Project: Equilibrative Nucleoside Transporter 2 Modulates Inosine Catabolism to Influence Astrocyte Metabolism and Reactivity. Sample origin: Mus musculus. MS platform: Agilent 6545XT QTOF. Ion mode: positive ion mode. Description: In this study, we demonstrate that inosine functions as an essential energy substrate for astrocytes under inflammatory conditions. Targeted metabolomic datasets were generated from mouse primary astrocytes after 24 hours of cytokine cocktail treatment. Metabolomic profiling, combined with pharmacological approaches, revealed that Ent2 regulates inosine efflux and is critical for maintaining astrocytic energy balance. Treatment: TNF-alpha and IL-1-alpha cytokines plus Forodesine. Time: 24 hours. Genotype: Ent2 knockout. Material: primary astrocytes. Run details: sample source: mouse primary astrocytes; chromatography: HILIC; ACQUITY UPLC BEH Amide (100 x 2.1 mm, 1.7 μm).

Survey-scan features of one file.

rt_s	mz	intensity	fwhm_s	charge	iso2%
484	100.076	4.2e2	17	-	-
484	953.189	3.6e2	11	-	-
485	779.884	1.1e3	16	-	-
485	1071.586	7.0e2	20	-	-
485	954.964	5.9e2	23	-	-
486	952.856	1.2e3	19	-	-
486	103.086	5.5e2	77	-	-
486	1071.459	7.6e2	22	-	-
486	952.188	5.1e2	22	-	-
486	954.743	3.8e2	8	-	-
486	195.122	3.1e2	8	-	-
487	953.079	6.1e2	19	-	-
487	781.518	5.6e2	20	-	-
487	139.075	3.7e2	13	-	-
487	952.299	1.1e3	19	-	-
487	857.171	5.5e2	25	2	-
487	1071.211	4.3e2	15	-	-
487	955.408	3.9e2	11	-	-
488	714.644	1.5e3	10	-	-
488	857.471	9.7e2	15	-	-
488	714.894	9.0e2	14	-	-
488	779.246	6.0e2	20	-	-
488	955.075	5.9e2	23	-	-
488	954.853	5.3e2	19	-	-
488	779.337	1.3e3	20	-	-
488	857.371	1.0e3	17	-	-
488	1071.334	6.1e2	17	2	-
488	136.062	5.1e2	55	-	-
488	781.427	4.8e2	12	-	-
489	714.811	1.1e3	19	-	-
489	857.571	1.1e3	17	-	-
489	952.967	8.6e2	16	-	-
489	714.978	5.6e2	26	-	-
489	857.770	4.6e2	18	-	-
489	819.246	3.5e2	5	-	-
489	859.569	3.2e2	8	-	-
489	714.728	1.4e3	6	-	-
489	955.298	4.1e2	17	-	-
490	98.976	3.5e2	10	-	-
490	99.099	3.4e2	3	-	-
490	222.113	7.6e2	254	-	-
490	119.087	3.5e2	24	-	-
490	953.189	3.1e2	2	-	-
491	909.718	3.4e2	6	3	-
491	413.265	2.7e2	6	-	-
491	909.940	6.9e2	7	-	-
491	819.046	4.9e2	7	-	-
491	910.276	4.1e2	4	-	-
491	859.667	3.6e2	10	-	-
491	910.388	3.1e2	4	-	-
491	137.097	3.0e2	3	-	-
492	128.070	3.9e2	36	-	-
492	101.060	3.8e2	21	-	-
492	909.830	4.5e2	8	-	-
492	819.149	4.3e2	7	-	-
492	195.137	3.2e2	3	-	-
493	195.122	3.1e2	5	-	-
494	112.076	3.6e2	17	-	-
494	122.096	5.5e2	90	-	-
494	124.076	4.0e2	5	-	-
494	115.076	3.5e2	13	-	-
495	315.239	6.0e2	12	-	-
495	123.055	3.6e2	10	-	-
496	129.102	3.2e2	7	-	-
498	200.095	3.6e2	11	-	-
498	251.982	3.6e2	16	-	-
499	763.478	4.0e2	3	-	-
499	108.080	3.2e2	7	-	-
500	124.076	3.9e2	6	-	-
500	156.139	3.6e2	5	-	-
500	121.040	3.6e2	6	-	-
500	100.076	2.7e2	5	-	-
500	121.064	2.7e2	4	-	-
500	661.885	3.4e2	2	-	-
500	137.097	2.9e2	6	-	-
501	901.656	3.1e2	9	-	-
502	992.020	8.7e2	6	-	-
502	826.768	5.7e2	12	-	-
502	902.384	5.1e2	11	-	-
502	139.075	4.6e2	25	-	-
502	826.685	3.9e2	7	3	-
502	143.154	3.4e2	14	-	-
502	320.873	2.9e2	5	-	-
502	661.750	5.2e2	4	-	-
503	902.019	1.1e3	12	-	-
503	902.112	8.9e2	17	-	-
503	827.183	3.8e2	6	-	-
503	182.081	2.9e2	11	-	-
503	901.837	7.3e2	15	-	-
503	709.018	4.0e2	10	-	-
503	98.975	3.9e2	13	-	-
503	170.117	3.3e2	7	-	-
503	156.148	2.4e2	9	-	-
504	992.121	7.8e2	13	-	-
504	708.875	4.3e2	3	-	-
504	73.085	3.0e2	2	-	-
504	901.930	7.3e2	12	-	-
504	992.322	4.5e2	13	-	-
504	152.071	3.8e2	13	-	-
504	156.961	3.5e2	3	-	-
